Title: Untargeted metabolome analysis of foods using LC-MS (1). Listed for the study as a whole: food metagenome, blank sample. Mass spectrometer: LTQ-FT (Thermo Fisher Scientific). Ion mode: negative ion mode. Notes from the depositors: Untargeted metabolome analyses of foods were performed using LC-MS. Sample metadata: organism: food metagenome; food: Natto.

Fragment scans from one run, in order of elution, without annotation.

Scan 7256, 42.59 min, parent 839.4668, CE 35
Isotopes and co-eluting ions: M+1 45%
m/z | 相対強度
:-: | :-:
277.2355 | 13
308.3272 | 3
433.2297 | 3
530.3127 | 12
561.4833 | 4
583.5554 | 3
627.3770 | 100
628.4169 | 6
733.4938 | 10
795.5443 | 10
820.4815 | 7
821.4407 | 10

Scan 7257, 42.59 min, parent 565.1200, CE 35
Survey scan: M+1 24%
m/z | 相対強度
:-: | :-:
173.0229 | 8
193.1562 | 6
197.0630 | 5
265.1838 | 4
323.1465 | 3
327.1718 | 12
341.2329 | 3
367.1678 | 100
371.0431 | 61
389.0429 | 8
520.2590 | 3
546.4421 | 8
547.3681 | 3

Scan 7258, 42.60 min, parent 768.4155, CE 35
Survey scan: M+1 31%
m/z | 相対強度
:-: | :-:
340.2170 | 76
426.2692 | 5
584.4575 | 18
593.3276 | 3
637.4567 | 5
688.5629 | 3
706.4968 | 6
732.3997 | 22
750.4140 | 100

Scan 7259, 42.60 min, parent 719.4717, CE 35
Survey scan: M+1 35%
m/z | 相対強度
:-: | :-:
342.2887 | 23
376.3311 | 38
498.4467 | 3
674.4267 | 7
675.5086 | 8
678.8242 | 24
679.5447 | 9
687.7502 | 100
688.4999 | 41
689.3062 | 6
696.5082 | 21
697.1145 | 46
700.5682 | 25
701.3825 | 27
702.1238 | 5
709.7509 | 40
710.5785 | 3

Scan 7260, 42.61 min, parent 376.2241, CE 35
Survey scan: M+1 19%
m/z | 相対強度
:-: | :-:
116.0017 | 24
202.0874 | 17
246.1553 | 5
259.1774 | 100

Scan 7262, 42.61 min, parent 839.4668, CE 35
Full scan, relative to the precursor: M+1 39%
m/z | 相対強度
:-: | :-:
277.1682 | 13
308.1612 | 4
433.3517 | 3
479.4071 | 3
486.3553 | 4
530.4779 | 11
561.4847 | 4
627.3958 | 100
628.4338 | 7
733.5715 | 8
795.5665 | 10
820.3884 | 8
821.4277 | 12

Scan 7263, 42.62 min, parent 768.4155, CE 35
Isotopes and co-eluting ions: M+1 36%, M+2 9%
m/z | 相対強度
:-: | :-:
340.2896 | 67
426.3867 | 7
451.3253 | 4
469.3093 | 5
584.4368 | 21
593.4987 | 6
637.4748 | 6
706.5263 | 6
724.4961 | 4
732.3514 | 17
750.4374 | 100

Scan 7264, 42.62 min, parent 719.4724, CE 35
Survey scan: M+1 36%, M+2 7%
m/z | 相対強度
:-: | :-:
286.8389 | 10
408.4672 | 8
437.4234 | 10
470.2891 | 7
537.4404 | 8
553.4676 | 12
587.4226 | 7
593.3643 | 9
599.0105 | 8
603.5965 | 13
638.0230 | 15
646.6476 | 8
652.9122 | 10
658.5582 | 9
674.7802 | 34
675.4240 | 31
676.3487 | 19
677.3387 | 10
680.0114 | 24
687.9814 | 100
689.0598 | 34
690.5760 | 20
696.8908 | 29
700.4741 | 45
701.3675 | 27
702.3884 | 58
703.3913 | 7
709.9660 | 17

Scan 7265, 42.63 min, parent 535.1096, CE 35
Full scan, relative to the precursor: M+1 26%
m/z | 相対強度
:-: | :-:
173.0042 | 10
193.0038 | 10
235.1372 | 3
275.1780 | 16
297.1996 | 15
323.1420 | 6
341.0936 | 97
359.1930 | 12
367.0797 | 100
389.2455 | 9
390.2722 | 16
391.2837 | 3
403.3124 | 8
404.2568 | 3
432.2690 | 6
490.2751 | 9
504.3705 | 35
505.4374 | 11
516.3364 | 21
517.3401 | 20

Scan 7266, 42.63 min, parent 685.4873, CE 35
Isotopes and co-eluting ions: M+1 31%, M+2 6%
m/z | 相対強度
:-: | :-:
242.2664 | 13
276.9782 | 12
322.3766 | 7
342.4110 | 10
355.3828 | 9
417.6746 | 35
418.3912 | 7
461.0987 | 10
485.9481 | 7
556.7572 | 10
569.3421 | 8
570.3281 | 14
571.5312 | 15
581.4056 | 15
605.7154 | 15
621.0026 | 8
625.4813 | 9
635.4048 | 11
640.4435 | 28
641.4534 | 100
642.2895 | 34
654.7845 | 27
655.5909 | 10
656.5379 | 7
662.4750 | 23
667.5453 | 100
668.4860 | 51
669.7408 | 19

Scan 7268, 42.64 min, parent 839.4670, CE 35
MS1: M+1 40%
m/z | 相対強度
:-: | :-:
277.2033 | 16
422.3032 | 3
530.3701 | 14
583.3284 | 3
627.3793 | 100
628.3748 | 5
733.5859 | 10
795.4301 | 13
820.4684 | 9
821.4294 | 11

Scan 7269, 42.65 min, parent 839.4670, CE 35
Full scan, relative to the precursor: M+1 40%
m/z | 相対強度
:-: | :-:
277.1476 | 15
308.2585 | 5
422.4318 | 3
433.3798 | 4
479.4539 | 4
530.3795 | 14
531.4150 | 5
583.5058 | 4
627.3824 | 100
628.3642 | 31
733.5225 | 7
734.5161 | 4
795.5324 | 10
796.4489 | 3
821.4624 | 7
822.5213 | 6

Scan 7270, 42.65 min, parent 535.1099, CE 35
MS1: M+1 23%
m/z | 相対強度
:-: | :-:
166.9823 | 5
173.0373 | 11
191.0770 | 4
192.9467 | 7
235.1850 | 3
261.1451 | 3
275.1597 | 14
297.1111 | 13
341.1546 | 84
359.1924 | 12
367.1290 | 100
389.3346 | 5
390.3134 | 15
391.3110 | 3
403.1790 | 6
432.2723 | 6
490.4318 | 5
504.3790 | 36
505.3243 | 11
516.3297 | 13
517.2288 | 13

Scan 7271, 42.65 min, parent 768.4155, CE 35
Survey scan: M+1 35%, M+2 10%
m/z | 相対強度
:-: | :-:
340.2991 | 71
426.2791 | 4
469.3632 | 3
584.3788 | 16
636.2665 | 3
637.3715 | 8
706.5541 | 8
724.5002 | 6
732.4094 | 19
738.5220 | 4
750.4644 | 100

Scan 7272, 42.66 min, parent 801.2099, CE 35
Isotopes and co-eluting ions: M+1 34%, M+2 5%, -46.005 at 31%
m/z | 相対強度
:-: | :-:
671.5522 | 4
756.5805 | 10
757.4808 | 10
764.3848 | 4
765.3986 | 3
768.4154 | 4
769.8790 | 4
782.4144 | 100
783.4030 | 60

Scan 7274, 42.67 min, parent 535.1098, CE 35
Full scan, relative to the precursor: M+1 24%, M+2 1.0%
m/z | 相対強度
:-: | :-:
167.0544 | 4
172.9524 | 10
193.1262 | 6
235.1535 | 4
275.2251 | 6
297.1096 | 11
323.2014 | 5
341.0837 | 72
359.1808 | 11
367.1661 | 100
389.2583 | 4
390.3411 | 10
403.3321 | 5
432.2991 | 6
504.3567 | 32
505.3688 | 8
516.3078 | 12
517.2617 | 15

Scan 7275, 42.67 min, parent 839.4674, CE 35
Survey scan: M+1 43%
m/z | 相対強度
:-: | :-:
277.1731 | 16
308.1402 | 4
389.2222 | 4
433.2733 | 4
530.3298 | 13
583.4070 | 4
627.3628 | 100
628.3813 | 30
733.4285 | 8
795.4977 | 10
796.6060 | 4
821.4359 | 9
822.3860 | 8

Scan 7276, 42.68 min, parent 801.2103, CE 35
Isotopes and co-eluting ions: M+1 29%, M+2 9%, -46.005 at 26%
m/z | 相対強度
:-: | :-:
672.5095 | 3
738.5292 | 4
752.4330 | 3
756.5089 | 6
757.4758 | 9
764.4446 | 4
765.4539 | 5
768.3012 | 4
769.4727 | 3
770.3951 | 4
778.5572 | 3
782.4115 | 100
783.4251 | 53

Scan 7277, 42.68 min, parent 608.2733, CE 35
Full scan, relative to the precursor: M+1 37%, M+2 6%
m/z | 相対強度
:-: | :-:
275.1092 | 13
443.2274 | 5
547.3668 | 10
548.2886 | 3
589.3456 | 20
590.3014 | 100

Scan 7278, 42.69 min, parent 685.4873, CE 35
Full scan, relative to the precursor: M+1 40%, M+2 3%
m/z | 相対強度
:-: | :-:
342.2765 | 100
417.2881 | 5
556.3833 | 6
569.6470 | 4
570.4865 | 5
623.4338 | 6
640.7089 | 15
641.4808 | 52
642.4411 | 4
649.4014 | 5
654.5397 | 4
655.5402 | 6
666.6782 | 11
667.4268 | 83
668.2617 | 9
676.1132 | 14
676.9492 | 4

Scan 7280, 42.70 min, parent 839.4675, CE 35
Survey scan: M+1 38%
m/z | 相対強度
:-: | :-:
277.1641 | 17
308.3190 | 4
404.3588 | 3
433.2535 | 4
530.3528 | 14
531.3132 | 4
583.4360 | 4
627.3826 | 100
628.4149 | 34
733.4811 | 9
734.4796 | 5
795.5266 | 11
796.4501 | 5
821.4859 | 9
822.4469 | 7

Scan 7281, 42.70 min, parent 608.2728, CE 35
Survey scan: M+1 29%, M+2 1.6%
m/z | 相対強度
:-: | :-:
275.1956 | 13
443.2510 | 4
547.3928 | 9
589.3347 | 16
590.3227 | 100

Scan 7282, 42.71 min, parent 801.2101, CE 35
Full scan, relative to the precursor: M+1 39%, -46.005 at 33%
m/z | 相対強度
:-: | :-:
738.3672 | 3
739.5064 | 4
756.4330 | 7
757.4800 | 8
764.3303 | 5
765.4686 | 3
768.4069 | 4
770.4661 | 5
771.4099 | 4
778.7332 | 3
782.3945 | 100
783.3909 | 55

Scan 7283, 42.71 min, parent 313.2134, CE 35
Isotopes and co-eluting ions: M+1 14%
m/z | 相対強度
:-: | :-:
114.0203 | 4
129.9697 | 57
170.9917 | 5
182.1378 | 4
184.1721 | 35
197.1906 | 24
225.2335 | 3
228.1807 | 49
241.1395 | 100
269.2400 | 4

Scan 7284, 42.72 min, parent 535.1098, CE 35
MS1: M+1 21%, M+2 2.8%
m/z | 相対強度
:-: | :-:
172.9869 | 11
190.9618 | 3
192.9940 | 7
234.7714 | 4
297.2115 | 7
323.0826 | 5
341.0613 | 100
342.1155 | 14
359.1122 | 10
367.0984 | 85
368.1619 | 17
390.3765 | 4
391.2972 | 5
404.1998 | 5
406.9942 | 3
433.4064 | 4
473.2028 | 3
491.2169 | 5
492.3646 | 5
505.3707 | 21
506.3536 | 6
517.2946 | 45
518.2776 | 10

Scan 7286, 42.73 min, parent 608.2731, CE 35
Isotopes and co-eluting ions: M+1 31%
m/z | 相対強度
:-: | :-:
275.1293 | 15
443.3228 | 4
547.3640 | 8
589.3556 | 15
590.3317 | 100

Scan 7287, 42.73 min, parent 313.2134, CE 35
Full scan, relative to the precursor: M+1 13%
m/z | 相対強度
:-: | :-:
113.9770 | 4
130.0569 | 72
171.1030 | 6
182.1210 | 4
184.1673 | 40
197.2109 | 23
225.2355 | 4
228.1554 | 51
241.1182 | 100
269.3112 | 5

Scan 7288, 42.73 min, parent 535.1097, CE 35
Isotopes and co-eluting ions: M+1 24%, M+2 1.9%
m/z | 相対強度
:-: | :-:
172.9720 | 10
193.0869 | 4
297.1464 | 11
298.1140 | 3
323.1197 | 6
341.1068 | 100
342.1754 | 8
359.1951 | 9
367.0588 | 87
368.1528 | 9
391.4531 | 4
492.3383 | 3
505.3774 | 12
517.3064 | 28
518.3885 | 6

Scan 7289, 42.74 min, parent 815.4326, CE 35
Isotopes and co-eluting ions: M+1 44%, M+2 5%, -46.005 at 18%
m/z | 相対強度
:-: | :-:
343.1653 | 3
797.4025 | 100
798.4917 | 3

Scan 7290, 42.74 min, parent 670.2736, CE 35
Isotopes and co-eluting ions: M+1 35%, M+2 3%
m/z | 相対強度
:-: | :-:
355.3885 | 7
356.4241 | 9
538.3997 | 5
539.4885 | 4
540.4916 | 5
608.5046 | 3
625.3736 | 21
626.5084 | 14
635.2863 | 35
639.4837 | 4
640.5549 | 4
651.3753 | 23
652.3779 | 100
660.8562 | 4

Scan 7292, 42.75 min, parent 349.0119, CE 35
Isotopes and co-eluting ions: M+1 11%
m/z | 相対強度
:-: | :-:
124.9855 | 4
129.9980 | 100
131.0399 | 8
146.9885 | 5
163.9394 | 25
166.1141 | 3
201.2092 | 4
212.1475 | 14
216.1452 | 3
217.2055 | 7
263.0547 | 5
276.3145 | 3
304.3394 | 42
305.3176 | 11
330.1476 | 6
331.3536 | 6

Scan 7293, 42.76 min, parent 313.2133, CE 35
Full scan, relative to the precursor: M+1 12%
m/z | 相対強度
:-: | :-:
114.0076 | 4
129.9937 | 67
171.0246 | 4
182.1576 | 7
184.1734 | 38
197.2237 | 25
225.1991 | 4
228.2351 | 56
241.1422 | 100
269.2183 | 5

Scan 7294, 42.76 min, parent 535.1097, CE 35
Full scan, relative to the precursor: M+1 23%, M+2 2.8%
m/z | 相対強度
:-: | :-:
166.9966 | 3
172.9785 | 11
193.1056 | 5
235.0699 | 4
297.1376 | 10
323.1267 | 3
341.0823 | 98
342.1265 | 6
359.1340 | 10
367.0970 | 100
368.0789 | 6
505.3915 | 8
517.3037 | 19
518.3594 | 5

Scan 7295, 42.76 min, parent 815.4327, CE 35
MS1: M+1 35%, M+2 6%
m/z | 相対強度
:-: | :-:
797.4014 | 100

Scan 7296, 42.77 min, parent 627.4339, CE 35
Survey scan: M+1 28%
m/z | 相対強度
:-: | :-:
266.1657 | 4
268.1548 | 3
277.2418 | 11
313.3024 | 5
327.2688 | 3
410.2653 | 4
435.0872 | 3
511.4163 | 18
512.4553 | 19
521.4207 | 6
535.4561 | 3
538.9976 | 5
554.9383 | 5
583.5472 | 34
584.7045 | 6
591.3000 | 5
593.3221 | 7
597.6534 | 4
605.3680 | 6
609.3016 | 100
610.3304 | 15
618.1473 | 15
618.8911 | 4

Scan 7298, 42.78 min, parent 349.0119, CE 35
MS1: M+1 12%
m/z | 相対強度
:-: | :-:
124.9854 | 8
130.0383 | 100
131.0914 | 4
147.0901 | 5
156.1516 | 4
163.9608 | 24
165.1046 | 5
183.0146 | 3
186.1154 | 3
200.1960 | 8
201.1256 | 12
212.1172 | 12
217.0794 | 15
232.0691 | 6
263.1840 | 4
287.0600 | 7
304.2507 | 21
330.2278 | 5
331.1912 | 4

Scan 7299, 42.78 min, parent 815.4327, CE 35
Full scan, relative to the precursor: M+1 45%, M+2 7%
m/z | 相対強度
:-: | :-:
343.2368 | 6
524.2053 | 3
770.9877 | 3
784.5193 | 6
785.5607 | 11
796.7421 | 19
797.4679 | 100
800.4440 | 3

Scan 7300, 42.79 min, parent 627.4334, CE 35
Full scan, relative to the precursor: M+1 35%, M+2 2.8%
m/z | 相対強度
:-: | :-:
210.2421 | 8
275.2482 | 12
277.2081 | 20
302.3270 | 6
327.3672 | 10
328.3313 | 8
341.1616 | 5
381.1749 | 7
407.4011 | 6
433.2959 | 13
435.2482 | 10
465.5523 | 8
474.2914 | 8
496.2151 | 10
511.5380 | 16
512.3548 | 27
519.2062 | 12
521.2265 | 6
527.3610 | 7
530.1664 | 9
567.3178 | 12
576.8124 | 7
582.4431 | 7
583.5073 | 66
584.4425 | 10
597.4316 | 19
602.7268 | 13
609.2384 | 100

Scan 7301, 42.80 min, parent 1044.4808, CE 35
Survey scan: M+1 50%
m/z | 相対強度
:-: | :-:
313.1792 | 4
397.3694 | 4
508.1968 | 3
525.9022 | 4
526.5066 | 44
565.4064 | 10
681.6462 | 4
716.4257 | 17
730.5497 | 3
742.4449 | 6
760.3406 | 60
774.3943 | 11
792.4001 | 90
871.4623 | 4
889.4128 | 18
907.5630 | 4
915.6262 | 3
982.7246 | 6
1008.5470 | 6
1014.5288 | 7
1025.5776 | 11
1026.5293 | 100

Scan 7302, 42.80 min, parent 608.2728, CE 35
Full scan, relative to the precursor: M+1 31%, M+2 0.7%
m/z | 相対強度
:-: | :-:
275.1715 | 14
443.2029 | 5
564.7598 | 3
565.3987 | 41
590.3098 | 100
591.4026 | 37

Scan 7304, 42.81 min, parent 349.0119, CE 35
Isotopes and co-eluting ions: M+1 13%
m/z | 相対強度
:-: | :-:
129.9914 | 100
130.9521 | 3
147.0318 | 14
164.0782 | 37
182.9987 | 7
191.0864 | 5
200.1318 | 9
201.0395 | 4
212.2279 | 8
217.0792 | 9
219.1656 | 3
263.1396 | 11
273.2058 | 9
287.1703 | 8
304.2993 | 26
305.3247 | 6
330.0758 | 7
331.2391 | 10

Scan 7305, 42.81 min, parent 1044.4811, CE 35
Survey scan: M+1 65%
m/z | 相対強度
:-: | :-:
313.2508 | 3
397.2615 | 5
482.3909 | 4
526.3821 | 41
565.4109 | 7
665.3933 | 4
681.5026 | 4
716.4197 | 14
730.4760 | 5
742.4612 | 4
760.3492 | 50
774.3932 | 8
778.4445 | 5
792.4059 | 93
889.3392 | 16
897.4288 | 4
907.5492 | 3
1008.4093 | 6
1014.4985 | 8
1026.4072 | 100

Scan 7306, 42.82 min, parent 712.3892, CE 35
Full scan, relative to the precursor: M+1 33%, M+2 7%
m/z | 相対強度
:-: | :-:
650.5916 | 4
666.6259 | 10
667.5450 | 67
668.4592 | 7
681.2802 | 7
682.3459 | 8
693.5829 | 15
694.4575 | 100
702.7259 | 8

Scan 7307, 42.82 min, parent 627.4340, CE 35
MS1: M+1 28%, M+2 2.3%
m/z | 相対強度
:-: | :-:
313.3372 | 100
511.5309 | 7
512.5510 | 7
565.4641 | 4
583.4555 | 20
591.3094 | 3
597.4385 | 10
609.3315 | 63
610.4594 | 4

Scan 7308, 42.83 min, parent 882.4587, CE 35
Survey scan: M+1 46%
m/z | 相対強度
:-: | :-:
298.2147 | 12
355.3797 | 7
411.3547 | 9
429.3032 | 7
468.4329 | 3
491.2250 | 4
509.3937 | 14
525.9000 | 3
526.5344 | 10
565.4312 | 13
582.5077 | 4
622.3898 | 21
623.4825 | 9
640.4833 | 100
735.5092 | 4
751.5781 | 5
820.3257 | 5
837.5247 | 5
838.5292 | 4
846.2960 | 4
847.4687 | 7
864.4039 | 99
865.5391 | 57

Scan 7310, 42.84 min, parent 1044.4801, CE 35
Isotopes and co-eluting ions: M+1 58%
m/z | 相対強度
:-: | :-:
313.1437 | 4
397.2711 | 5
413.3614 | 3
464.3135 | 3
482.4022 | 3
525.4768 | 4
526.3574 | 41
565.3604 | 8
665.4053 | 5
681.3563 | 5
716.4836 | 18
730.5485 | 5
742.4578 | 7
760.4252 | 63
774.3569 | 7
778.4938 | 4
792.4218 | 100
889.3516 | 21
907.4712 | 3
982.5753 | 7
1008.3717 | 6
1014.6024 | 5
1026.4312 | 98

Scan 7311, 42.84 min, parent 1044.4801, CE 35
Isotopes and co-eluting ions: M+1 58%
m/z | 相対強度
:-: | :-:
313.2268 | 9
397.4288 | 8
482.3285 | 7
526.3034 | 51
527.3558 | 22
565.4382 | 8
665.3956 | 9
681.5009 | 8
682.4264 | 5
716.4630 | 19
717.5488 | 12
730.5372 | 4
742.4534 | 10
760.3788 | 64
761.4679 | 51
774.3523 | 9
775.3854 | 7
778.3895 | 5
792.4095 | 98
793.5139 | 72
889.4419 | 16
890.3901 | 15
897.5840 | 5
1008.5967 | 7
1009.5582 | 4
1015.5576 | 6
1026.4934 | 84
1027.4510 | 100

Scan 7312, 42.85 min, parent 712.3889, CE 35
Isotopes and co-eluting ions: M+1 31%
m/z | 相対強度
:-: | :-:
576.4725 | 4
667.4922 | 11
668.5493 | 5
694.3984 | 100

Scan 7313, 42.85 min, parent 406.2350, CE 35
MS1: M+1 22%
m/z | 相対強度
:-: | :-:
129.9919 | 64
164.0637 | 4
166.9474 | 6
179.0301 | 9
208.2506 | 4
223.2392 | 5
243.2877 | 4
256.1556 | 7
275.2327 | 100
293.1328 | 3
361.7831 | 6
362.3955 | 37
388.2514 | 39

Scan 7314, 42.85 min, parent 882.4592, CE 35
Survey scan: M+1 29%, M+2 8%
m/z | 相対強度
:-: | :-:
298.3032 | 8
355.3010 | 6
411.3256 | 11
429.2899 | 7
509.4120 | 9
526.3777 | 6
565.3384 | 15
622.3860 | 21
623.4166 | 6
640.4089 | 87
735.5707 | 5
751.3781 | 5
838.5027 | 4
846.4719 | 4
847.4318 | 5
852.6169 | 4
864.4620 | 100
865.5050 | 45

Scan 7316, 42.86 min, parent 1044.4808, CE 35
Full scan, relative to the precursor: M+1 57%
m/z | 相対強度
:-: | :-:
313.1719 | 4
397.2833 | 5
526.3469 | 42
527.4175 | 27
565.3623 | 9
664.4377 | 4
665.3351 | 7
681.4733 | 6
716.4610 | 13
717.5008 | 15
731.3319 | 5
742.7196 | 4
743.3835 | 4
760.4108 | 44
761.3889 | 45
774.4049 | 7
775.4885 | 9
792.4320 | 67
793.5249 | 74
889.3546 | 12
890.2880 | 18
983.3917 | 7
997.4883 | 4
1008.6204 | 4
1009.5557 | 7
1015.5114 | 10
1026.6461 | 68
1027.5841 | 100
